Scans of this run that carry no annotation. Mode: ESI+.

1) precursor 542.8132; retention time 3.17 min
534.293(100), 542.808(96), 343.099(67), 540.329(51), 534.800(47), 181.049(43), 532.319(37), 540.827(35), 527.174(34), 535.296(34), 531.816(33), 185.082(21), 510.006(20), 523.806(20), 133.084(19), 217.106(18), 283.175(17), 426.237(17)

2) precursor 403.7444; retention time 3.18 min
395.225(100), 395.726(35), 392.747(34), 133.085(23), 177.111(22), 384.234(20), 393.248(19), 221.137(15), 384.736(13), 199.124(12), 396.227(11), 232.127(10), 210.115(8), 188.102(8), 254.140(8), 276.152(8), 393.751(7), 393.211(7)

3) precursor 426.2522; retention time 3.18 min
417.238(100), 415.219(41), 417.739(34), 415.725(32), 133.085(30), 263.149(27), 177.113(22), 276.152(21), 414.762(19), 285.161(16), 221.136(16), 329.187(15), 418.243(13), 305.154(13), 241.137(13), 219.122(12), 415.253(12), 111.042(11)

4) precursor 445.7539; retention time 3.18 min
437.236(100), 445.749(65), 437.738(38), 434.756(31), 426.243(24), 435.259(23), 438.238(21), 233.078(15), 435.761(15), 393.206(12), 443.265(10), 133.085(9), 274.141(8), 177.114(7), 239.150(7), 252.121(6), 263.150(6), 422.686(6)

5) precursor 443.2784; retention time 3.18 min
434.758(100), 437.235(85), 437.738(35), 426.244(34), 435.258(31), 233.077(26), 435.764(18), 391.188(10), 340.183(10), 438.245(10), 133.085(9), 426.748(9), 230.114(9), 274.134(9), 349.175(8), 427.244(8), 111.042(8), 393.211(7)

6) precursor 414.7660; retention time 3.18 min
406.246(100), 414.762(90), 406.750(46), 133.084(40), 177.110(31), 404.228(27), 221.137(23), 210.114(21), 404.727(20), 199.125(20), 407.250(17), 412.744(15), 188.103(15), 233.079(15), 413.248(14), 232.131(11), 316.185(11), 371.221(11)

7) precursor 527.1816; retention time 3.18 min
181.049(100), 343.101(22), 185.082(18), 182.053(12), 133.084(12), 153.056(12), 154.058(7), 325.092(7), 525.267(7), 177.108(7), 523.307(7), 326.089(6), 137.057(6), 138.029(6), 344.107(6), 199.060(6), 183.057(5), 153.125(5)

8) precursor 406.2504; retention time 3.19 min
395.224(100), 395.727(64), 133.084(48), 177.111(31), 199.125(29), 403.739(27), 221.137(27), 396.228(24), 243.149(21), 404.235(21), 265.163(17), 102.069(15), 188.099(14), 166.091(13), 396.730(13), 155.098(13), 404.736(13), 287.176(13)

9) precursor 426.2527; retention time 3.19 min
417.239(100), 133.085(72), 177.111(64), 241.133(50), 417.741(50), 263.147(46), 285.160(37), 219.121(37), 221.138(35), 415.261(24), 307.173(23), 197.107(19), 329.185(18), 414.760(18), 265.162(17), 166.089(16), 232.128(16), 406.744(16)

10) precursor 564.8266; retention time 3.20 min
556.306(100), 556.805(76), 562.844(58), 554.332(57), 553.832(52), 393.210(33), 562.341(29), 545.314(25), 437.232(22), 133.085(20), 261.129(20), 181.048(18), 217.101(18), 481.262(16), 554.828(15), 542.776(14), 545.829(14), 557.311(14)

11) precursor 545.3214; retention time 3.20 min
534.293(100), 542.805(75), 543.308(65), 534.797(54), 181.048(38), 337.103(34), 542.276(30), 133.085(27), 349.185(21), 543.809(16), 343.099(13), 371.232(13), 177.109(13), 111.045(13), 217.105(13), 535.295(13), 239.150(10), 523.307(10)

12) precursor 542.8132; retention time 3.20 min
542.805(100), 534.295(76), 534.797(49), 540.332(46), 540.828(36), 531.815(32), 181.048(30), 532.317(29), 343.100(25), 535.294(24), 185.076(22), 523.802(21), 532.823(21), 133.084(16), 393.210(15), 217.104(13), 199.059(12), 325.094(10)

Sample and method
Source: Homo sapiens
Acquired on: maXis
Material: skin swab
Study: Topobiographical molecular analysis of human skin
